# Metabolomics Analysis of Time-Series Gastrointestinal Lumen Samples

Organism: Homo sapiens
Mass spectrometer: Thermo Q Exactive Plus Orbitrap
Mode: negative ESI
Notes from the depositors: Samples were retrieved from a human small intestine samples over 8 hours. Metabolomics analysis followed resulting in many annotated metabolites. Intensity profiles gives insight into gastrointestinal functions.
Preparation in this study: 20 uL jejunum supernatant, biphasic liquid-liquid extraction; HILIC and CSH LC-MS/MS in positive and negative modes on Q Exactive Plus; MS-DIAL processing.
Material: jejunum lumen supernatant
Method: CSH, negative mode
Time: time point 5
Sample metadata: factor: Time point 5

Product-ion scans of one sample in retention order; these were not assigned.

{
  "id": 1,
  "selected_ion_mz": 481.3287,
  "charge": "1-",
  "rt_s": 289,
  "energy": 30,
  "peaks": {"391.2327": 100,"354.0413": 69,"296.3163": 58,"105.1201": 58}
}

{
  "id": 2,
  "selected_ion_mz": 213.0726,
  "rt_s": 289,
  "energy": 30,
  "peaks": {"149.1151": 100,"147.0994": 48,"142.0036": 18,"93.0523": 16,"92.0490": 15,"141.0003": 14,"136.0422": 14,"137.0454": 11,"157.0143": 10,"156.0110": 7,"148.1117": 7}
}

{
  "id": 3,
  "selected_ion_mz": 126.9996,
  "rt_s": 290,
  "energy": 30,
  "peaks": {"114.5361": 100,"73.4602": 93,"86.4848": 88}
}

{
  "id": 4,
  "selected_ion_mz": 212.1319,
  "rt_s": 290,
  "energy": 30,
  "peaks": {"148.1115": 100,"146.0959": 47,"140.9999": 33,"92.0489": 30,"136.0421": 23,"156.0108": 21}
}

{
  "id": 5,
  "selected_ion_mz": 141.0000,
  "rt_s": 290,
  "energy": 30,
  "peaks": {"116.8684": 100,"127.8758": 94,"106.9188": 89,"84.0326": 87,"120.8797": 86,"78.0568": 84,"91.0566": 84,"74.9846": 80,"70.0613": 80,"90.8905": 79,"84.0377": 78,"118.0584": 77,"132.9357": 73,"97.1174": 69,"129.9573": 68}
}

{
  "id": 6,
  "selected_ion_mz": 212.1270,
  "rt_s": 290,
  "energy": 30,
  "peaks": {"148.1115": 100,"146.0959": 52,"140.9999": 36,"92.0489": 31,"136.0421": 24,"156.0110": 23,"134.0265": 7}
}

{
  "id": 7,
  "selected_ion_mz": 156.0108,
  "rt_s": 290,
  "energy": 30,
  "peaks": {"156.0109": 100,"92.0489": 44,"78.9719": 2,"79.9793": 2}
}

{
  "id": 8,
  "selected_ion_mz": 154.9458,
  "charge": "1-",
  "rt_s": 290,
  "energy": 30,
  "peaks": {"154.9458": 100,"72.9915": 1,"111.0799": 1,"92.0492": 1,"121.0602": 1}
}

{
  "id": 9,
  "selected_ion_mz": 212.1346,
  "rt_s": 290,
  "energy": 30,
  "peaks": {"148.1115": 100,"146.0958": 47,"140.9999": 34,"92.0490": 31,"136.0420": 22,"156.0108": 22,"134.0266": 6}
}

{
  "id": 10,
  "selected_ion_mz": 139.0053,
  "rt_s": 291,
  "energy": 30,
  "peaks": {"96.9585": 100,"139.0053": 24,"135.6002": 4,"114.2001": 4,"84.3231": 3,"121.7014": 3}
}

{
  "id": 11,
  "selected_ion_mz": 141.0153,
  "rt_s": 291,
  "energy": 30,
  "peaks": {"101.9383": 100,"109.1259": 95,"124.1473": 94,"141.0176": 91,"75.9667": 87,"111.1027": 87,"100.0287": 86,"113.9304": 81,"115.9092": 81,"118.1299": 80,"103.0833": 79,"88.0718": 78,"114.9226": 77,"135.1706": 76,"96.1020": 76,"78.9536": 72,"125.1657": 72,"121.0106": 71,"99.0553": 70}
}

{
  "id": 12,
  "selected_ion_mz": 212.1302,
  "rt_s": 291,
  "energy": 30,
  "peaks": {"148.1116": 100,"146.0958": 49,"141.0000": 33,"92.0489": 31,"136.0421": 25,"156.0110": 21,"134.0266": 7}
}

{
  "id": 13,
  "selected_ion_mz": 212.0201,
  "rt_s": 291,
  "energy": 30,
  "peaks": {"148.1116": 100,"146.0959": 45,"140.9999": 34,"92.0489": 27,"156.0109": 23,"136.0419": 21,"134.0267": 6}
}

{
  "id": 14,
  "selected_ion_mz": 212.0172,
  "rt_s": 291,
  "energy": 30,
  "peaks": {"148.1115": 100,"146.0958": 46,"141.0001": 35,"92.0489": 30,"156.0108": 24,"136.0419": 23}
}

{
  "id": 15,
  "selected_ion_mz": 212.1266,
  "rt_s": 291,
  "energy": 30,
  "peaks": {"148.1116": 100,"146.0958": 48,"140.9998": 35,"92.0490": 30,"136.0423": 22,"156.0109": 20,"212.1230": 11,"134.0266": 6}
}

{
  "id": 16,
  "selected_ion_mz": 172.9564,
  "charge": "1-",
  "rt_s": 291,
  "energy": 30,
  "peaks": {"154.9457": 100,"172.9564": 20}
}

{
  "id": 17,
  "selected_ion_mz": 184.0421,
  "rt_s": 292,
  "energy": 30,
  "peaks": {"184.0420": 100,"166.0312": 11,"76.9684": 6,"94.9789": 2}
}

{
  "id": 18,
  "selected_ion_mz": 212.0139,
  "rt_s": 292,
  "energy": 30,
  "peaks": {"148.1116": 100,"146.0958": 47,"92.0489": 32,"140.9999": 31,"156.0109": 22,"136.0422": 21,"134.0261": 5}
}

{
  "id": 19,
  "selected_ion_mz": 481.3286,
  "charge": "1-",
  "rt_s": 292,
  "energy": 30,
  "peaks": {"391.2342": 100,"85.9913": 46,"100.0290": 39}
}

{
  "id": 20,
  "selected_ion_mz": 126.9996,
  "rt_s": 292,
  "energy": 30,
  "peaks": {"80.1521": 100,"79.6110": 96}
}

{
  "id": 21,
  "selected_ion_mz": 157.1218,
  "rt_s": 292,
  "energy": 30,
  "peaks": {"157.1218": 100,"113.9247": 58,"98.9375": 10,"93.0524": 6,"96.9750": 4,"113.0954": 3}
}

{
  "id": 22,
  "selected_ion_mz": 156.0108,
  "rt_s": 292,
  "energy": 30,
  "peaks": {"156.0109": 100,"92.0490": 48,"79.9795": 4,"78.9717": 4}
}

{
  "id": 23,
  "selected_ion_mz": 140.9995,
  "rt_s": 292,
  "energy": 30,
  "peaks": {"98.2785": 100,"98.2859": 91}
}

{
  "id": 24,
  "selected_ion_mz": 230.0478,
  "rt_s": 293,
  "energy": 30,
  "peaks": {"184.0433": 100,"70.2473": 43}
}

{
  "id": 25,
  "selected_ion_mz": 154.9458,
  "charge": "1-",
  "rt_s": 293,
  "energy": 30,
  "peaks": {"154.9458": 100,"155.0004": 1,"154.9107": 1}
}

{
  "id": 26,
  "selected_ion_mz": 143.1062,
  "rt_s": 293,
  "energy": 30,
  "peaks": {"143.1055": 100,"110.6448": 25,"140.3868": 24,"118.2657": 22}
}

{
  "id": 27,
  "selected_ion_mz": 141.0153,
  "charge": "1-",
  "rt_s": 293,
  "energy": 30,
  "peaks": {"74.6935": 100,"79.5102": 99,"109.9737": 98,"79.9480": 92,"108.7248": 86}
}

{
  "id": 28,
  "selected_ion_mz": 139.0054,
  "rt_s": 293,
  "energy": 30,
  "peaks": {"96.9585": 100,"139.0052": 25,"84.5350": 3}
}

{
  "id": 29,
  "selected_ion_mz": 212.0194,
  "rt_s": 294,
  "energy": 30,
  "peaks": {"148.1115": 100,"146.0959": 50,"140.9999": 34,"92.0491": 28,"136.0419": 24,"156.0110": 23,"134.0263": 6}
}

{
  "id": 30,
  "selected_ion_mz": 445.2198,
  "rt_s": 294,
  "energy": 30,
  "peaks": {"331.2669": 100,"313.2564": 62,"415.3062": 26,"191.0554": 20,"295.2440": 18,"331.2264": 6,"203.1732": 5,"224.2240": 5}
}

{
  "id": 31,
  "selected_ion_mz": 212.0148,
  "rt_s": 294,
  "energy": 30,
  "peaks": {"148.1116": 100,"146.0959": 48,"140.9998": 32,"92.0489": 28,"136.0420": 27,"156.0109": 23,"212.0138": 6,"134.0261": 6}
}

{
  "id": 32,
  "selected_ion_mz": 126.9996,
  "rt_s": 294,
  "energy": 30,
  "peaks": {"105.6407": 100,"116.2674": 93,"121.0810": 82,"76.0988": 76}
}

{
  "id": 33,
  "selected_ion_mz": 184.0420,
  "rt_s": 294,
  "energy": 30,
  "peaks": {"184.0420": 100,"166.0314": 12,"76.9682": 6,"94.9791": 2,"182.0265": 1,"166.0860": 1,"84.0286": 1,"80.9530": 1}
}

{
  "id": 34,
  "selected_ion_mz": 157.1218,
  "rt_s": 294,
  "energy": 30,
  "peaks": {"157.1218": 100,"113.9246": 49,"93.0524": 11,"98.9374": 9,"92.0489": 3,"113.0955": 3,"75.0073": 2,"70.0535": 2}
}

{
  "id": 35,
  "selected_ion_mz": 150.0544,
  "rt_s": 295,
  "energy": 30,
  "peaks": {"150.0545": 100,"107.0361": 39,"108.0441": 4,"81.9234": 2}
}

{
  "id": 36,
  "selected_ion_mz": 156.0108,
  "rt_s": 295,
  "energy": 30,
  "peaks": {"156.0109": 100,"92.0490": 46,"79.9796": 3,"78.9717": 3}
}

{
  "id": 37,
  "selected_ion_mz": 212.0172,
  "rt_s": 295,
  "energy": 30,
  "peaks": {"148.1115": 100,"146.0958": 48,"140.9999": 34,"92.0489": 31,"156.0108": 25,"136.0422": 23,"134.0267": 6}
}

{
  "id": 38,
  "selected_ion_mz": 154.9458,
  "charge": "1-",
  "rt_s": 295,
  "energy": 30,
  "peaks": {"154.9458": 100,"72.9914": 2,"92.0487": 2,"113.0585": 1,"73.8768": 1}
}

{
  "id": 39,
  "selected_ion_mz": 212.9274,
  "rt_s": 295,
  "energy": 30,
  "peaks": {"149.1150": 100,"147.0993": 47,"142.0031": 23,"93.0524": 17,"92.0491": 16,"136.0422": 15,"157.0145": 14,"140.9997": 11,"137.0453": 9,"156.0108": 8,"148.1115": 7}
}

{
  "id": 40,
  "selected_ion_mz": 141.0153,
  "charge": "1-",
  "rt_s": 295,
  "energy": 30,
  "peaks": {"130.3319": 100,"107.1347": 97,"89.5556": 94}
}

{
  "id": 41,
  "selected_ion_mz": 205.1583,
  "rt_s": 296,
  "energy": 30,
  "peaks": {"205.1585": 100,"203.1760": 2,"115.0329": 1,"142.1122": 1}
}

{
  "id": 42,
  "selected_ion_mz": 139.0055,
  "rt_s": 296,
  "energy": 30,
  "peaks": {"96.9584": 100,"139.0049": 29,"130.6298": 4,"73.4596": 4,"94.3046": 4}
}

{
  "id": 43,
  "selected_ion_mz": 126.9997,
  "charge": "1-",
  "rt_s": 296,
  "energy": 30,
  "peaks": {"108.8339": 100,"106.4282": 94,"111.3040": 92,"82.3208": 91}
}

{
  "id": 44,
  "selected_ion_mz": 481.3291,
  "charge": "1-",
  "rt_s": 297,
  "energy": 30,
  "peaks": {"304.2145": 100,"391.2312": 38,"364.0659": 28,"477.3468": 26,"333.2797": 25,"164.2150": 25}
}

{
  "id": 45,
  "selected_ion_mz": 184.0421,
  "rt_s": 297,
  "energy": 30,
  "peaks": {"184.0421": 100,"166.0316": 8,"94.9789": 3,"76.9685": 3,"143.8304": 1}
}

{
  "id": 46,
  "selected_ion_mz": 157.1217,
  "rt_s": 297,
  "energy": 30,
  "peaks": {"157.1218": 100,"113.9246": 60,"98.9377": 13,"93.0525": 11,"96.9750": 6,"75.0072": 4,"113.0959": 4,"154.0235": 3,"72.9133": 3}
}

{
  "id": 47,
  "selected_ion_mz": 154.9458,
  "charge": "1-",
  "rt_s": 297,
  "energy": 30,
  "peaks": {"154.9458": 100,"72.9913": 2,"76.9684": 1}
}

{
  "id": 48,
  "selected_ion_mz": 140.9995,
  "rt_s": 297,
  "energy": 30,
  "peaks": {"119.5897": 100,"75.8824": 92,"109.6707": 85}
}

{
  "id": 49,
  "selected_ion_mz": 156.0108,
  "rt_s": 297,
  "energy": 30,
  "peaks": {"156.0109": 100,"92.0490": 46,"79.9797": 2,"78.9715": 1}
}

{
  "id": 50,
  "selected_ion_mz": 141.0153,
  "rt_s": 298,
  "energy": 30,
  "peaks": {"137.2612": 100,"124.2341": 93,"131.5500": 92}
}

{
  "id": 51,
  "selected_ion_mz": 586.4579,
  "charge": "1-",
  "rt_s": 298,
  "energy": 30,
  "peaks": {"550.4855": 100,"363.8727": 70,"101.1217": 64,"211.1864": 61,"376.0646": 60,"187.9480": 60,"102.0494": 57}
}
